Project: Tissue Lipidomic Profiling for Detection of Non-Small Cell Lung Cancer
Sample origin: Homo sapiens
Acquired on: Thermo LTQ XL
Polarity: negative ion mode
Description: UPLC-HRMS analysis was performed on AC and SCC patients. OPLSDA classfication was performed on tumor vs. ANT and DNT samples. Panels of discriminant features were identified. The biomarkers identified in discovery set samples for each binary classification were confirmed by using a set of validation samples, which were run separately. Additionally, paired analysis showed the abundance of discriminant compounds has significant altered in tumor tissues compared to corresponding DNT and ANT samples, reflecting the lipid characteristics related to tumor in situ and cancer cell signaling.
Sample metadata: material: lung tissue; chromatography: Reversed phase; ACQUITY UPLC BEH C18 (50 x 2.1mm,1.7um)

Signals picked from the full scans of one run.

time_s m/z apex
500 182.0175 7.0e4
500 1028.1583 4.7e4
500 774.5974 4.3e4
500 136.8614 3.6e4
501 133.0126 3.9e5
501 155.0083 8.5e4
501 188.0201 7.5e4
501 185.0805 7.1e4
501 1025.1601 7.1e4
501 187.0248 4.4e4
501 109.0026 4.4e4
501 207.0035 4.1e4
501 249.9772 4.0e4
501 720.5434 3.6e4
501 761.5799 3.2e4
502 144.0650 4.1e4
503 1027.1601 7.9e4
503 842.6175 6.6e4
504 748.5663 2.4e5
504 867.5777 7.4e4
504 204.0038 6.4e4
504 111.0071 5.9e4
504 179.0548 5.8e4
504 713.5316 4.1e4
505 150.9963 2.0e5
505 179.0084 1.1e5
505 864.6048 9.5e4
505 149.0453 5.4e4
505 130.0395 3.5e4
505 165.0180 3.5e4
506 766.4654 1.7e5
506 141.0191 9.3e4
506 686.5117 7.3e4
506 855.6551 4.5e4
506 134.8639 4.4e4
508 137.0228 1.1e5
508 228.0152 6.5e4
508 194.0095 5.0e4
508 729.5257 4.3e4
508 248.9724 4.2e4
509 958.5153 1.3e5
509 116.0337 7.9e4
509 173.9931 7.6e4
509 295.2270 5.2e4
509 157.0139 4.8e4
509 158.9744 4.7e4
510 767.4686 9.5e4
510 269.2115 6.2e4
510 892.5908 4.8e4
511 133.9980 5.3e5
511 207.0498 6.3e4
511 281.2478 5.9e4
511 209.0653 4.5e4
511 191.8867 3.8e4
512 121.0027 5.0e5
512 132.0188 9.6e4
512 766.4456 8.2e4
512 173.0081 5.2e4
513 181.0142 5.2e5
513 151.9974 9.9e4
513 602.5175 9.4e4
513 770.5474 9.2e4
513 191.6358 8.3e4
513 161.9931 8.1e4
513 613.5152 7.5e4
513 135.0184 5.9e4
513 767.4812 5.7e4
513 163.0022 4.5e4
513 150.9900 4.4e4
515 197.1374 1.9e5
515 789.4851 1.3e5
515 586.4964 1.1e5
515 197.3882 8.6e4
515 789.4508 6.8e4
515 664.5112 5.6e4
515 191.1063 4.9e4
515 327.2533 4.6e4
515 234.0146 4.5e4
516 574.4963 2.5e5
516 225.0605 9.3e4
516 785.9601 5.1e4
517 176.0088 1.1e5
517 176.9928 7.7e4
517 666.0577 6.1e4
518 788.4470 1.8e5
518 761.5304 1.1e5
518 702.5126 9.7e4
518 192.0218 8.6e4
518 628.5513 7.6e4
518 208.0252 7.4e4
518 204.9880 6.8e4
518 884.5363 5.7e4
518 223.1330 4.7e4
519 601.5156 1.8e5
519 891.5854 1.5e5
519 749.5733 9.3e4
519 283.2635 7.0e4
519 788.6630 6.3e4
519 171.1014 5.6e4
520 788.4679 3.6e5
